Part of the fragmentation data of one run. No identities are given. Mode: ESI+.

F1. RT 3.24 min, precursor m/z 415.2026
peaks = {81.0237: 118, 91.0091: 76, 95.0431: 67, 104.9937: 77, 105.0292: 110, 107.0455: 159, 109.0599: 97, 119.0471: 1000, 120.0503: 96, 121.0639: 85, 123.0435: 235, 123.0800: 68, 125.0581: 85, 131.0497: 72, 133.0304: 84, 135.0446: 182, 135.0790: 68, 137.0623: 70, 139.0781: 63, 145.0672: 99, 147.0471: 63, 147.0843: 89, 149.0988: 107, 157.0710: 62, 159.0849: 97, 161.1005: 80, 171.0882: 60, 173.1020: 80, 191.1541: 61, 255.2129: 89, 301.1032: 104, 301.1432: 72, 312.2725: 83, 399.2565: 60, 413.2427: 498, 413.2776: 159}

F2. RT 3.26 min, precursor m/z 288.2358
peaks = {70.0162: 95, 81.0231: 67, 88.0310: 504, 95.0415: 87, 106.0460: 1000, 107.0471: 54, 109.0612: 122, 119.0460: 70, 121.0641: 64, 123.0790: 53, 131.0496: 58, 133.0648: 56, 145.0677: 138, 157.0693: 250, 159.0833: 57, 171.0860: 54, 173.0669: 69, 183.0877: 55, 185.0686: 136, 212.1308: 106, 213.1010: 90, 214.0154: 58, 225.1051: 73, 226.1930: 305, 227.1768: 676, 228.1770: 80, 240.1304: 154, 242.0496: 158, 243.1533: 513, 244.1570: 71, 255.1543: 671, 256.1595: 62, 270.2223: 252, 271.1501: 143, 271.2255: 50, 273.1669: 66}

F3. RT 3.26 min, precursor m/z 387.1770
peaks = {91.0099: 68, 95.0419: 52, 105.0286: 103, 109.0608: 84, 119.0113: 766, 119.0465: 64, 120.0145: 67, 121.0631: 59, 123.0434: 48, 123.0796: 41, 132.0655: 86, 133.0647: 48, 135.0815: 55, 137.0604: 47, 147.0831: 75, 174.9861: 1000, 175.9891: 73, 192.9996: 88, 227.0250: 87, 231.0564: 109, 242.0963: 51, 275.0497: 140, 283.2454: 128, 331.1168: 532, 332.1183: 99, 385.2827: 48}

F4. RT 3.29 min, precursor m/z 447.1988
peaks = {94.9829: 81, 143.0514: 48, 147.0831: 126, 161.0406: 62, 165.0004: 1000, 166.0038: 59, 183.0133: 83, 241.0406: 294, 297.1082: 377, 298.1119: 46, 353.1753: 693, 354.1785: 140, 391.1344: 227, 392.1355: 41, 445.3051: 196, 447.1990: 438}

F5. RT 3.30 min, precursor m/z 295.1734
peaks = {81.0235: 132, 84.9834: 146, 93.0258: 133, 95.0425: 172, 105.0288: 210, 107.0445: 235, 109.0611: 170, 119.0476: 406, 121.0630: 260, 123.0428: 124, 131.0490: 107, 133.0294: 90, 133.0652: 1000, 135.0817: 168, 137.0615: 156, 145.0669: 161, 147.0831: 689, 149.0633: 98, 149.0987: 104, 157.0691: 136, 159.0853: 117, 161.0644: 255, 161.1012: 173, 163.0807: 157, 165.0599: 196, 173.0661: 94, 175.0826: 313, 177.0977: 118, 179.0776: 199, 189.1002: 162, 193.0949: 407, 199.1215: 103, 203.0809: 135, 207.1124: 135, 209.0922: 496, 221.0935: 129}

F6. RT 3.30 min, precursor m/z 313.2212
peaks = {81.0238: 441, 91.0099: 329, 93.0262: 574, 95.0421: 990, 97.0226: 304, 105.0290: 378, 107.0451: 516, 109.0614: 780, 115.0155: 234, 119.0472: 590, 121.0630: 1000, 123.0429: 541, 123.0790: 265, 131.0492: 263, 133.0653: 980, 135.0811: 573, 137.0605: 320, 145.0673: 437, 147.0838: 893, 149.0623: 329, 149.0993: 333, 156.1067: 971, 159.0853: 242, 161.0644: 792, 161.1006: 391, 163.0815: 268, 171.0861: 238, 175.0818: 281, 193.0750: 357, 193.0949: 392, 209.0922: 649, 217.1345: 261, 267.2133: 381, 277.1624: 300, 277.1981: 825, 295.2096: 908}

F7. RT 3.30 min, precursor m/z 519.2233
peaks = {83.0039: 136, 147.0833: 79, 151.0192: 376, 174.9865: 47, 180.9975: 859, 182.0013: 59, 199.0111: 81, 203.0573: 195, 227.0235: 184, 233.0716: 139, 257.0375: 48, 283.0919: 233, 284.0940: 44, 313.1049: 450, 314.1076: 80, 369.1711: 1000, 370.1745: 213, 463.1587: 502, 464.1618: 145, 517.3199: 55, 517.3609: 49, 519.2229: 893}

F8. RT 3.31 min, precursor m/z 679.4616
peaks = {276.1782: 45, 315.1199: 148, 331.1157: 58, 335.2048: 87, 336.2040: 35, 346.1188: 59, 348.1141: 53, 371.1873: 213, 387.1860: 56, 677.3127: 36, 677.4459: 874, 679.4589: 1000}

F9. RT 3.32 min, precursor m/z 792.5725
peaks = {86.9997: 55, 89.0156: 500, 131.0340: 66, 133.0501: 1000, 134.0537: 70, 175.0672: 64, 177.0830: 547, 178.0876: 42, 195.0966: 54, 221.1149: 109, 239.1276: 104, 265.1454: 48, 283.1581: 120, 327.1869: 120, 371.2166: 81, 415.2459: 56, 792.5725: 157}

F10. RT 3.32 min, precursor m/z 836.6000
peaks = {86.9993: 63, 89.0155: 436, 131.0340: 78, 133.0500: 1000, 134.0541: 89, 175.0672: 58, 177.0829: 533, 195.0948: 41, 221.1150: 125, 239.1278: 77, 283.1572: 108, 327.1879: 91, 371.2161: 70, 415.2469: 61, 836.6013: 148}

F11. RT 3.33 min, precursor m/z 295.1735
peaks = {81.0237: 204, 83.0401: 162, 91.0102: 198, 93.0266: 164, 95.0428: 183, 105.0284: 334, 107.0452: 338, 109.0234: 142, 109.0605: 266, 119.0470: 409, 121.0620: 482, 122.0592: 279, 123.0424: 140, 131.0489: 158, 133.0656: 1000, 135.0449: 139, 135.0812: 219, 137.0612: 328, 145.0664: 163, 147.0826: 685, 148.0860: 111, 149.0627: 151, 149.0997: 141, 151.0775: 140, 157.0682: 125, 159.0854: 190, 161.0648: 181, 163.0815: 238, 164.9882: 148, 175.0825: 295, 175.1166: 132, 177.0983: 169, 179.0780: 131, 193.0943: 342, 209.0933: 146, 293.1619: 161}

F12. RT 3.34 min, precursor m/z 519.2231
peaks = {83.0035: 59, 91.0091: 50, 104.0654: 44, 107.0450: 53, 109.0597: 62, 119.0096: 72, 119.0463: 46, 123.0427: 57, 123.0769: 43, 133.0652: 63, 135.0832: 61, 145.0670: 54, 147.0819: 66, 151.0178: 48, 151.0790: 78, 171.0872: 55, 180.9993: 145, 181.0909: 52, 183.1431: 42, 184.0441: 113, 187.1201: 52, 227.0245: 62, 283.0907: 74, 313.1066: 63, 331.1113: 44, 369.1733: 143, 459.2841: 151, 460.2934: 74, 461.2155: 44, 463.1589: 85, 517.2956: 1000, 517.3687: 82, 519.2202: 106}

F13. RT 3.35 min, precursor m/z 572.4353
peaks = {86.9997: 64, 89.0156: 625, 97.0588: 43, 102.9976: 107, 111.0774: 42, 131.0346: 50, 133.0502: 1000, 134.0541: 65, 151.0641: 51, 175.0683: 44, 177.0833: 368, 195.0963: 97, 221.1154: 48, 239.1280: 109, 283.1579: 104, 327.1880: 76, 371.2158: 65}

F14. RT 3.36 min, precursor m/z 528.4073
peaks = {86.9998: 86, 89.0157: 666, 97.0588: 69, 102.9978: 189, 111.0768: 41, 131.0344: 59, 133.0503: 1000, 134.0539: 82, 151.0641: 50, 177.0833: 300, 195.0960: 94, 221.1147: 49, 239.1277: 96, 283.1581: 121, 327.1888: 76}

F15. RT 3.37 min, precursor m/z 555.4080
peaks = {87.0001: 118, 89.0155: 1000, 95.0416: 52, 97.0588: 81, 102.9969: 61, 109.0258: 54, 109.0612: 97, 111.0761: 62, 119.0088: 106, 119.0482: 60, 121.0624: 59, 123.0432: 142, 123.0796: 69, 125.0586: 68, 133.0500: 987, 134.0534: 74, 135.0811: 70, 137.0606: 65, 147.0833: 53, 148.9895: 74, 149.0979: 65, 155.0353: 61, 161.0639: 54, 161.1012: 63, 165.0599: 54, 167.0753: 52, 171.0852: 77, 177.0829: 334, 186.0837: 164, 187.0872: 59, 199.1411: 50, 200.1745: 52, 205.0965: 54, 227.1758: 54, 315.1805: 82, 553.3348: 584}

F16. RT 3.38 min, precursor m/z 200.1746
peaks = {74.0139: 110, 79.0071: 47, 83.0409: 96, 84.0337: 46, 88.0313: 170, 91.0132: 43, 93.0271: 46, 97.0222: 57, 100.0352: 41, 102.0499: 272, 105.0288: 61, 109.0596: 34, 116.0705: 84, 116.9329: 65, 117.0320: 41, 119.0466: 67, 121.0635: 40, 128.0253: 68, 133.0671: 36, 143.0498: 34, 144.0625: 52, 147.0478: 43, 157.0679: 86, 161.0632: 35, 165.0378: 43, 200.1744: 1000}

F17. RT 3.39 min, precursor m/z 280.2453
peaks = {79.0078: 44, 81.0241: 128, 91.0103: 40, 93.0258: 54, 95.0424: 149, 105.0289: 84, 107.0449: 67, 109.0607: 91, 119.0477: 66, 120.9908: 68, 123.0430: 51, 123.0796: 58, 133.0312: 63, 133.0655: 71, 147.0831: 61, 148.9900: 1000, 149.9944: 85, 161.1010: 41}

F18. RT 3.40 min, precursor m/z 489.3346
peaks = {119.0486: 17, 121.0628: 26, 123.0429: 58, 124.0742: 28, 133.0280: 18, 152.0739: 16, 315.1197: 17, 337.0098: 40, 371.1886: 16, 393.0763: 23, 487.3186: 400, 489.3350: 1000}

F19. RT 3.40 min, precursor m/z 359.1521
peaks = {91.0102: 59, 104.9931: 42, 105.0291: 331, 106.0325: 41, 119.0472: 73, 191.0576: 51, 204.0677: 76, 217.0763: 96, 218.0484: 104, 219.0552: 65, 219.0925: 42, 232.0647: 67, 245.0758: 228, 246.0786: 43, 281.1158: 52, 295.1318: 45, 305.1171: 60, 323.1276: 86, 357.2492: 1000}

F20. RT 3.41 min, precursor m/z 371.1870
peaks = {85.0196: 40, 104.9926: 49, 109.0615: 42, 123.0423: 49, 135.0816: 44, 147.0828: 61, 174.9864: 1000, 175.9907: 76, 192.9990: 119, 231.0564: 104, 259.0539: 139, 315.1205: 336, 316.1243: 51, 324.3123: 695, 325.3149: 207, 369.3734: 79}

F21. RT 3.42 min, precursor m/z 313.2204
peaks = {81.0236: 187, 83.0412: 73, 91.0109: 107, 93.0264: 125, 95.0066: 76, 95.0423: 219, 97.0219: 72, 104.9960: 65, 105.0276: 86, 107.0457: 192, 109.0242: 66, 109.0615: 225, 111.0046: 69, 111.0395: 81, 119.0477: 206, 121.0638: 185, 123.0435: 65, 123.0797: 104, 133.0292: 80, 133.0650: 144, 135.0448: 72, 135.0817: 206, 137.0610: 178, 141.0934: 76, 145.0671: 67, 147.0825: 82, 149.0998: 66, 161.1026: 68, 187.0819: 72, 193.0742: 61, 231.1866: 80, 249.2025: 80, 277.1992: 69, 279.2136: 72, 297.1111: 102, 313.2200: 1000}

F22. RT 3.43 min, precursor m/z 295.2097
peaks = {69.0218: 222, 79.0082: 286, 81.0237: 564, 91.0106: 238, 93.0270: 553, 95.0428: 860, 97.0222: 362, 105.0286: 403, 107.0449: 567, 109.0608: 1000, 111.0411: 389, 119.0477: 481, 121.0630: 745, 123.0434: 331, 123.0784: 438, 131.0488: 259, 133.0654: 369, 135.0814: 713, 137.0607: 650, 139.0761: 199, 141.0916: 197, 147.0830: 366, 148.9904: 791, 149.0634: 193, 149.0990: 527, 153.0944: 537, 159.0837: 168, 161.1021: 173, 169.1289: 273, 175.1178: 191, 183.1106: 728, 194.1637: 224, 251.2156: 201, 261.2028: 195, 279.2170: 207, 293.1745: 305}

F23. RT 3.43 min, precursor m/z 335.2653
peaks = {69.0223: 168, 83.0397: 473, 93.0260: 218, 95.0421: 431, 97.0580: 202, 105.0294: 297, 107.0091: 242, 107.0432: 500, 109.0255: 179, 109.0604: 634, 117.0313: 157, 119.0486: 513, 121.0629: 720, 122.0584: 706, 123.0428: 1000, 123.0776: 233, 131.0501: 391, 133.0295: 258, 133.0630: 297, 135.0816: 185, 137.0610: 334, 145.0669: 361, 147.0832: 419, 149.0996: 268, 159.0852: 404, 161.0674: 218, 161.1008: 210, 163.0800: 162, 177.0977: 225, 236.1835: 161, 264.1765: 265, 303.2184: 205, 316.2505: 369, 317.2466: 170, 333.1904: 170, 335.2678: 186}

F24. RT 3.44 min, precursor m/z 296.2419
peaks = {69.0208: 145, 79.0081: 266, 81.0237: 415, 83.0033: 199, 83.0399: 350, 91.0114: 144, 93.0268: 633, 95.0426: 1000, 97.0225: 297, 97.0578: 177, 105.0296: 180, 107.0453: 623, 109.0612: 741, 111.0403: 233, 119.0465: 352, 121.0626: 633, 123.0427: 211, 123.0799: 319, 131.0480: 159, 133.0314: 129, 133.0643: 243, 135.0819: 735, 137.0592: 361, 137.0967: 203, 145.0665: 202, 147.0830: 160, 148.9902: 164, 149.0987: 196, 149.9933: 239, 151.0787: 133, 151.1168: 133, 153.0946: 718, 161.1010: 150, 163.1167: 155, 175.1186: 139, 183.1107: 151}

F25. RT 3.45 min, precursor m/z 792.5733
peaks = {86.9989: 60, 89.0151: 387, 99.0372: 68, 115.0368: 66, 117.0526: 525, 121.0277: 66, 131.0339: 92, 133.0503: 1000, 147.0469: 118, 149.0636: 49, 163.0803: 54, 165.0609: 117, 175.0668: 109, 175.1035: 294, 177.0833: 518, 185.1623: 59, 191.0791: 97, 209.0935: 68, 221.1158: 108, 233.1653: 375, 234.1649: 48, 259.1855: 92, 265.1462: 89, 277.1980: 664, 278.2029: 70, 291.1993: 54, 309.1776: 73, 321.2291: 158, 411.1822: 53, 441.2592: 51, 523.2774: 125, 525.2147: 57, 779.5227: 218, 780.5209: 48, 790.5988: 91, 792.5745: 122}

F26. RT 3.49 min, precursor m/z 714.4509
peaks = {713.4471: 1000, 714.4512: 422}

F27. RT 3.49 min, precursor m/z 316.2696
peaks = {81.0239: 172, 88.0331: 47, 95.0102: 66, 95.0434: 133, 106.0447: 88, 107.0451: 59, 109.0608: 120, 121.0629: 59, 123.0818: 59, 131.0491: 72, 133.0670: 55, 137.0645: 44, 142.0884: 72, 143.0521: 44, 149.0621: 44, 157.0690: 44, 163.0798: 51, 175.0465: 40, 204.1151: 85, 239.0824: 51, 254.1104: 1000, 254.2277: 239, 255.1172: 448, 255.2088: 66, 256.1099: 440, 257.1139: 121, 258.1131: 42, 258.1638: 43, 299.1113: 81, 300.1867: 45, 301.1225: 63, 314.1371: 742, 314.2226: 164}

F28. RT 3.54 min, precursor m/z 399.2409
peaks = {81.0234: 96, 83.0399: 88, 89.0151: 200, 93.0284: 106, 95.0418: 119, 98.9423: 413, 101.0560: 101, 109.0614: 128, 119.0474: 209, 121.0268: 1000, 121.0639: 101, 122.0316: 107, 123.0432: 108, 123.0797: 114, 124.9631: 120, 133.0520: 147, 135.0475: 142, 135.0822: 114, 142.9754: 190, 147.0462: 108, 147.0819: 81, 149.0988: 163, 165.0603: 696, 177.0985: 111, 199.0477: 354, 209.0901: 85, 210.1259: 140, 211.1263: 151, 233.1677: 325, 256.1362: 176, 257.1360: 150, 271.1362: 470, 277.1972: 101, 299.1466: 128, 397.2477: 204, 397.2826: 341}

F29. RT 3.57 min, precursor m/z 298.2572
peaks = {67.0051: 172, 69.0208: 100, 79.0071: 205, 81.0241: 596, 83.0397: 150, 91.0100: 249, 93.0264: 526, 95.0426: 1000, 97.0223: 411, 97.0585: 253, 99.0391: 109, 105.0283: 260, 107.0454: 413, 109.0608: 553, 111.0409: 100, 119.0476: 319, 121.0633: 482, 123.0419: 107, 123.0799: 267, 125.0589: 406, 131.0502: 171, 133.0669: 323, 135.0452: 133, 135.0817: 368, 137.0971: 137, 139.0779: 258, 145.0655: 112, 147.0822: 231, 149.1001: 350, 153.0955: 166, 163.1171: 228, 167.1130: 141, 169.0929: 345, 183.1089: 151, 251.2169: 194, 279.2153: 172}

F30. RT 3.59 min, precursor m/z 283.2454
peaks = {67.0040: 141, 69.0211: 280, 79.0079: 329, 81.0241: 524, 83.0035: 140, 83.0402: 649, 85.0557: 114, 91.0106: 156, 93.0265: 716, 95.0425: 644, 97.0225: 502, 97.0587: 620, 101.0187: 79, 105.0037: 92, 105.0292: 126, 107.0449: 1000, 109.0604: 611, 111.0407: 348, 111.0765: 213, 121.0630: 966, 122.0649: 79, 123.0791: 256, 125.0589: 209, 125.9999: 108, 133.0653: 99, 135.0812: 892, 137.0979: 85, 139.0770: 317, 149.0988: 620, 150.1019: 82, 153.0952: 233, 163.1153: 320, 167.1131: 160, 177.1350: 190, 181.1314: 80, 247.2247: 96}

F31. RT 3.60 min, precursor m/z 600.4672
peaks = {85.0558: 47, 86.9986: 51, 89.0156: 583, 95.0431: 45, 97.0580: 49, 109.0619: 45, 121.0640: 48, 133.0500: 1000, 134.0544: 66, 135.0801: 84, 137.0978: 61, 149.0987: 50, 153.0940: 58, 157.0908: 52, 163.1181: 50, 177.0835: 387, 181.1297: 55, 183.1085: 61, 221.1156: 82, 239.1301: 49, 247.2221: 184, 248.2237: 61, 265.2343: 309, 266.2361: 59, 279.2140: 105, 280.2198: 45, 283.2459: 457, 284.2490: 82, 297.2262: 88, 299.2420: 119, 333.1721: 55, 415.2427: 304, 416.2501: 43, 597.3471: 73, 598.3481: 61, 600.4658: 63}

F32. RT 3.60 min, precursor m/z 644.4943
peaks = {85.0554: 114, 86.9993: 103, 89.0159: 558, 109.0604: 84, 111.0405: 70, 115.0367: 67, 117.0509: 76, 121.0626: 87, 123.0425: 159, 123.0791: 91, 124.0486: 81, 133.0500: 1000, 147.0854: 75, 149.0619: 74, 161.1007: 70, 171.0868: 71, 175.0679: 81, 177.0843: 534, 191.0751: 109, 198.1008: 176, 199.1082: 75, 221.1150: 129, 283.1592: 68, 327.2363: 265, 328.2415: 103, 341.2515: 81, 343.1155: 100, 346.2039: 269, 347.2101: 87, 415.2491: 68, 459.2737: 170, 460.2784: 75, 555.4163: 86, 641.4123: 324, 642.3750: 156, 644.4919: 119}

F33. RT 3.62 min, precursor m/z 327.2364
peaks = {79.0089: 30, 81.0240: 33, 83.0376: 37, 95.0430: 91, 97.0216: 23, 98.9421: 153, 105.0278: 22, 109.0600: 96, 111.0410: 26, 116.9542: 30, 119.0480: 32, 121.0637: 41, 123.0416: 30, 123.0795: 57, 133.0652: 42, 135.0809: 52, 137.0604: 34, 137.0973: 29, 139.0408: 28, 145.0659: 21, 147.0826: 62, 149.0999: 24, 159.0834: 41, 163.1161: 24, 175.0844: 23, 175.1187: 27, 179.0833: 20, 189.1377: 20, 266.2255: 27, 282.2601: 45, 284.2412: 46, 307.0991: 20, 310.2960: 38, 325.1095: 60, 325.1941: 34, 327.2367: 1000}

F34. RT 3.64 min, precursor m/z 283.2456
peaks = {67.0036: 106, 69.0216: 263, 79.0080: 288, 81.0238: 716, 83.0043: 118, 83.0405: 569, 85.0203: 115, 91.0100: 203, 93.0255: 471, 95.0430: 1000, 97.0225: 363, 97.0591: 425, 99.0394: 127, 105.0289: 127, 107.0449: 844, 109.0613: 547, 111.0410: 191, 111.0769: 154, 119.0468: 103, 121.0640: 555, 123.0418: 127, 123.0781: 329, 125.0576: 122, 133.0658: 246, 135.0820: 393, 136.0861: 113, 137.0987: 120, 139.0763: 194, 142.0899: 106, 145.0674: 93, 147.0837: 121, 149.0985: 367, 153.0973: 189, 163.1162: 312, 177.1323: 100, 191.1491: 96}

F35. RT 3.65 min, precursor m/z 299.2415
peaks = {67.0042: 184, 69.0210: 143, 79.0074: 258, 81.0243: 718, 83.0398: 322, 85.0559: 415, 91.0106: 112, 93.0259: 264, 95.0426: 1000, 96.0465: 168, 97.0589: 352, 99.0386: 179, 105.0279: 202, 107.0454: 373, 109.0614: 722, 110.0646: 128, 111.0779: 121, 113.0561: 276, 119.0475: 130, 121.0627: 462, 123.0803: 211, 127.0743: 310, 133.0649: 434, 135.0814: 296, 137.0974: 158, 145.0650: 100, 147.0848: 263, 149.0987: 201, 155.1105: 183, 161.1005: 182, 163.1166: 161, 189.1374: 118, 235.2193: 96, 245.2048: 133, 253.2338: 148, 297.2111: 99}

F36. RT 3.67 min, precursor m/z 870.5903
peaks = {89.0180: 12, 123.0420: 12, 125.0592: 15, 133.0506: 15, 147.0468: 12, 149.0632: 12, 161.0659: 12, 167.0716: 16, 169.0911: 12, 171.0856: 13, 207.0717: 11, 321.2290: 16, 782.5392: 17, 783.5402: 12, 866.6393: 12, 867.4749: 20, 867.5704: 39, 868.5270: 27, 868.5786: 19, 870.5900: 1000}

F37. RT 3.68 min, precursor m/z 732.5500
peaks = {85.0555: 74, 86.9993: 87, 89.0155: 779, 99.0736: 72, 113.0928: 42, 117.0521: 81, 131.0349: 63, 133.0500: 1000, 134.0539: 65, 169.1657: 180, 175.0682: 57, 177.0831: 595, 213.1969: 147, 221.1156: 110, 257.2268: 171, 301.2577: 81, 309.1758: 42, 715.5231: 111, 716.5328: 51, 732.5504: 239}

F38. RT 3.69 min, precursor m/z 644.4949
peaks = {71.0376: 45, 85.0563: 89, 86.9995: 44, 89.0157: 653, 99.0753: 43, 113.0933: 52, 117.0524: 87, 131.0341: 40, 133.0504: 1000, 134.0541: 69, 169.1652: 145, 177.0831: 445, 178.0871: 45, 213.1978: 107, 221.1145: 88, 257.2283: 147, 265.1455: 43, 301.2572: 82, 459.2735: 58, 627.4678: 177, 628.4727: 62, 644.4969: 141}

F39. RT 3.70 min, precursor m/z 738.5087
peaks = {106.0455: 79, 107.0435: 39, 109.0295: 31, 109.0592: 32, 123.0802: 50, 125.0614: 54, 133.0515: 51, 153.0592: 37, 155.0745: 30, 165.0585: 49, 167.0773: 30, 171.1095: 76, 175.0824: 33, 177.0852: 36, 183.1120: 30, 229.1022: 32, 231.0542: 40, 321.2255: 141, 322.2304: 41, 341.2528: 96, 344.3022: 115, 355.2341: 132, 356.2383: 41, 369.2528: 49, 389.2612: 30, 399.2662: 148, 425.2106: 83, 439.2817: 31, 443.2709: 31, 723.6259: 38, 735.4352: 106, 735.4872: 122, 736.3459: 31, 736.4362: 53, 736.5063: 57, 738.5115: 1000}

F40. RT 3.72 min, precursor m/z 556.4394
peaks = {71.0372: 92, 85.0559: 115, 89.0157: 899, 97.0597: 42, 99.0748: 69, 113.0926: 48, 117.0525: 50, 133.0502: 1000, 134.0541: 66, 169.1644: 136, 177.0831: 434, 178.0850: 44, 213.1967: 51, 221.1129: 81, 257.2275: 150, 301.2562: 63, 327.1879: 48, 371.2159: 67, 539.4124: 100}

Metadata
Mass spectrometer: impact HD
Preparation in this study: Cells dried and extracted with methanol; supernatants extracted by C18 solid phase extraction and eluted with methanol. UPLC Kinetex C18 column, Bruker Maxis Impact Q-TOF, ESI positive mode.
Material: culture supernatant (exometabolome)
Extract: methanol; C18 solid phase extraction
Run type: medium control
Data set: Pseudo-nitzschia multistriata
MassIVE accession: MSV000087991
